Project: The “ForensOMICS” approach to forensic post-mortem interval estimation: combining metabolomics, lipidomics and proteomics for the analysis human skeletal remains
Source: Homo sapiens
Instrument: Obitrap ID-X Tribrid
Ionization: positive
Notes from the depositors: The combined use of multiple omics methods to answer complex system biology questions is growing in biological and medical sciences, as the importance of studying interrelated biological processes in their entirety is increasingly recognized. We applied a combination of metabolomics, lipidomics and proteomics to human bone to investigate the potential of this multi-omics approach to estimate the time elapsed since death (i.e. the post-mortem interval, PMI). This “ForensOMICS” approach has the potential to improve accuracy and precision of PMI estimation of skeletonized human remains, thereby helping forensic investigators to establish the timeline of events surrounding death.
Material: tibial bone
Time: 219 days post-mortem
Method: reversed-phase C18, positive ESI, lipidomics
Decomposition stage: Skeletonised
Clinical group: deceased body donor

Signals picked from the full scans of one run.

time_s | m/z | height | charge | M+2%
513 | 946.1521 | 2.9e5 | 2 | -
513 | 696.6494 | 2.8e5 | 1 | -
513 | 788.6741 | 2.7e5 | - | -
513 | 524.4149 | 2.7e5 | - | -
513 | 612.6088 | 2.6e5 | - | -
513 | 761.6515 | 2.6e5 | - | -
513 | 503.5298 | 2.1e5 | - | -
513 | 729.5913 | 2.0e5 | - | -
513 | 441.3296 | 1.7e5 | - | -
513 | 584.5600 | 1.7e5 | - | -
513 | 466.3409 | 1.6e5 | - | -
514 | 583.0748 | 4.5e5 | - | -
514 | 611.6073 | 3.5e5 | - | -
514 | 392.3739 | 3.2e5 | - | -
514 | 642.4780 | 2.9e5 | - | -
514 | 525.0425 | 2.7e5 | - | -
514 | 379.3615 | 2.1e5 | - | -
514 | 790.5495 | 1.8e5 | - | -
514 | 572.9329 | 1.7e5 | - | -
514 | 695.1467 | 1.7e5 | - | -
516 | 636.5552 | 5.9e5 | 1 | -
516 | 500.3878 | 3.8e5 | - | -
516 | 628.5865 | 3.6e5 | 1 | -
516 | 766.6546 | 3.0e5 | - | -
516 | 808.6644 | 2.6e5 | - | -
516 | 740.6405 | 2.1e5 | - | -
516 | 1038.7749 | 2.1e5 | - | -
516 | 730.5305 | 2.0e5 | - | -
516 | 642.5137 | 1.9e5 | - | -
516 | 664.5853 | 1.8e5 | - | -
516 | 440.3849 | 1.6e5 | - | -
516 | 734.5680 | 6.9e5 | 1 | -
516 | 717.6216 | 4.8e5 | - | -
516 | 590.5474 | 4.3e5 | 1 | -
516 | 831.6932 | 3.8e5 | - | -
516 | 832.6794 | 3.0e5 | 1 | -
516 | 859.1020 | 2.6e5 | - | -
516 | 511.4394 | 2.5e5 | - | -
516 | 646.4980 | 1.9e5 | - | -
516 | 602.4728 | 1.8e5 | - | -
516 | 848.5904 | 1.6e5 | - | -
517 | 881.1147 | 2.5e5 | - | -
517 | 519.7110 | 2.1e5 | - | -
517 | 630.4758 | 1.6e5 | - | -
518 | 619.6126 | 3.2e5 | - | -
518 | 514.3751 | 2.4e5 | - | -
518 | 875.6854 | 2.4e5 | - | -
518 | 651.7892 | 2.3e5 | - | -
518 | 730.6457 | 1.8e5 | - | -
519 | 461.3634 | 1.8e5 | - | -
519 | 614.5470 | 3.8e5 | 1 | -
519 | 472.3934 | 2.6e5 | - | -
520 | 444.3324 | 2.0e5 | - | -
521 | 574.5548 | 4.2e5 | 1 | -
521 | 844.6426 | 3.0e5 | 1 | -
521 | 504.7013 | 1.9e5 | - | -
521 | 813.6832 | 1.9e5 | - | -
521 | 441.3293 | 1.9e5 | - | -
522 | 554.3921 | 3.9e5 | - | -
522 | 627.4357 | 2.3e5 | - | -
522 | 491.4247 | 2.3e5 | - | -
522 | 733.5891 | 5.6e5 | 1 | -
522 | 675.5857 | 3.5e5 | 1 | -
522 | 822.5720 | 3.3e5 | - | -
522 | 800.6152 | 2.6e5 | 1 | -
522 | 711.6262 | 2.1e5 | - | -
522 | 463.3427 | 1.6e5 | - | -
522 | 729.6362 | 1.6e5 | - | -
523 | 510.0331 | 2.7e5 | 3 | -
523 | 755.6436 | 2.0e5 | - | -
524 | 552.4827 | 1.7e5 | - | -
524 | 661.4868 | 1.7e5 | - | -
525 | 539.3835 | 3.9e5 | - | -
525 | 699.5914 | 3.7e5 | 1 | -
525 | 575.4124 | 2.2e5 | - | -
525 | 598.4882 | 2.1e5 | - | -
525 | 569.0686 | 2.1e5 | - | -
525 | 694.5950 | 2.0e5 | - | -
525 | 752.5154 | 2.0e5 | - | -
525 | 727.5255 | 2.0e5 | - | -
525 | 602.4723 | 1.8e5 | - | -
525 | 967.6628 | 1.6e5 | 2 | -
525 | 517.3706 | 1.6e5 | - | -
526 | 1053.7679 | 2.5e5 | - | -
526 | 747.6745 | 1.9e5 | - | -
526 | 669.6022 | 4.6e5 | 1 | -
526 | 578.5137 | 4.4e5 | 1 | -
526 | 733.6601 | 3.2e5 | 1 | -
526 | 691.5839 | 2.2e5 | - | -
526 | 793.5641 | 1.7e5 | - | -
526 | 748.6780 | 1.6e5 | - | -
527 | 1097.7940 | 2.5e5 | - | -
527 | 550.4830 | 2.5e5 | - | -
528 | 511.4393 | 2.2e5 | - | -
528 | 946.6529 | 1.7e5 | - | -
529 | 646.6128 | 7.7e5 | 1 | 13
529 | 718.5624 | 1.9e5 | - | -
530 | 552.5133 | 2.7e5 | - | -
530 | 600.5344 | 1.8e5 | - | -
530 | 726.4912 | 5.8e5 | 1 | 32
530 | 725.6066 | 3.3e5 | - | -
530 | 651.7897 | 1.9e5 | - | -
532 | 972.7330 | 5.8e5 | 1 | -
532 | 620.5964 | 4.3e5 | - | -
532 | 766.6535 | 4.2e5 | - | -
532 | 569.5692 | 3.7e5 | - | -
532 | 922.6656 | 3.2e5 | - | -
532 | 802.6799 | 3.1e5 | - | -
532 | 740.6380 | 2.8e5 | - | -
532 | 467.4134 | 2.6e5 | - | -
532 | 801.6814 | 2.5e5 | - | -
532 | 369.3518 | 2.4e5 | - | -
532 | 730.5713 | 2.1e5 | - | -
532 | 749.6544 | 2.0e5 | - | -
532 | 739.6244 | 2.0e5 | - | -
532 | 726.6083 | 1.8e5 | - | -
532 | 713.6093 | 1.8e5 | - | -
533 | 586.5187 | 3.8e5 | 1 | -
533 | 492.8648 | 1.7e5 | - | -
533 | 586.4503 | 1.6e5 | - | -
534 | 700.6078 | 3.2e5 | 1 | -
534 | 582.5445 | 2.5e5 | - | -
534 | 584.5604 | 7.9e5 | 1 | -
534 | 728.6341 | 6.8e5 | - | -
534 | 539.5027 | 6.1e5 | 1 | -
534 | 923.6361 | 3.6e5 | 1 | -
534 | 587.4999 | 2.2e5 | - | -
534 | 738.6237 | 1.9e5 | - | -
534 | 1041.3343 | 1.8e5 | 1 | -
535 | 602.4420 | 6.0e5 | - | -
535 | 836.5871 | 5.8e5 | - | -
535 | 964.7125 | 5.6e5 | 1 | -
535 | 519.0418 | 5.1e5 | - | -
535 | 792.6695 | 5.1e5 | - | -
535 | 1008.7394 | 4.9e5 | - | -
535 | 767.6580 | 2.1e5 | - | -
535 | 641.7766 | 2.1e5 | - | -
535 | 726.6379 | 2.0e5 | - | -
535 | 684.2022 | 1.8e5 | - | -
535 | 577.7433 | 7.2e5 | - | -
535 | 946.7165 | 2.9e5 | 1 | -
535 | 600.4433 | 2.3e5 | - | -
535 | 764.6383 | 2.3e5 | - | -
535 | 790.6281 | 1.9e5 | - | -
535 | 909.6204 | 1.9e5 | - | -
535 | 463.3426 | 1.6e5 | - | -
536 | 716.5512 | 5.2e5 | - | -
536 | 636.4453 | 4.6e5 | - | -
536 | 832.6341 | 4.4e5 | - | -
536 | 729.6387 | 4.2e5 | 1 | -
536 | 673.4930 | 3.6e5 | 1 | -
536 | 836.6671 | 3.5e5 | - | -
536 | 606.5809 | 3.4e5 | - | -
536 | 828.6493 | 3.1e5 | 1 | -
536 | 480.4257 | 2.6e5 | - | -
536 | 685.5645 | 2.5e5 | - | -
536 | 461.3633 | 2.2e5 | - | -
536 | 558.4471 | 1.9e5 | - | -
536 | 569.0683 | 1.8e5 | - | -
536 | 661.4871 | 1.8e5 | - | -
536 | 736.5419 | 1.7e5 | - | -
536 | 612.4672 | 1.6e5 | - | -
537 | 510.4359 | 7.0e5 | - | -
537 | 580.5655 | 5.4e5 | 1 | -
537 | 924.1379 | 4.4e5 | 2 | -
537 | 554.4619 | 3.8e5 | - | -
537 | 854.6632 | 3.6e5 | 1 | -
537 | 1096.7909 | 3.5e5 | - | -
537 | 576.4104 | 3.4e5 | - | -
537 | 497.4239 | 3.4e5 | - | -
537 | 724.6226 | 3.0e5 | - | -
537 | 524.4513 | 2.7e5 | - | -
537 | 487.3604 | 2.7e5 | - | -
537 | 598.4514 | 2.5e5 | - | -
537 | 660.5150 | 2.4e5 | - | -
537 | 612.5029 | 2.2e5 | - | -
537 | 562.5554 | 2.1e5 | - | -
537 | 602.9428 | 2.1e5 | - | -
537 | 378.3306 | 2.0e5 | - | -
537 | 718.5263 | 1.9e5 | - | -
537 | 484.3811 | 1.8e5 | - | -
537 | 542.4245 | 1.8e5 | - | -
537 | 748.5707 | 1.7e5 | - | -
537 | 563.4024 | 7.7e5 | - | -
537 | 821.5686 | 6.8e5 | 2 | -
537 | 513.8883 | 5.3e5 | - | -
537 | 436.3631 | 3.9e5 | - | -
537 | 856.6777 | 3.2e5 | - | -
537 | 554.4252 | 3.0e5 | - | -
537 | 882.6941 | 2.7e5 | - | -
537 | 793.6736 | 2.4e5 | - | -
537 | 866.5974 | 2.3e5 | - | -
537 | 525.0424 | 2.2e5 | - | -
537 | 554.5495 | 2.1e5 | - | -
537 | 444.3325 | 2.0e5 | - | -
537 | 602.4728 | 1.9e5 | - | -
537 | 504.7017 | 1.6e5 | - | -
538 | 654.6023 | 7.2e5 | 1 | -
538 | 835.6648 | 6.1e5 | - | -
538 | 721.6592 | 4.0e5 | - | -
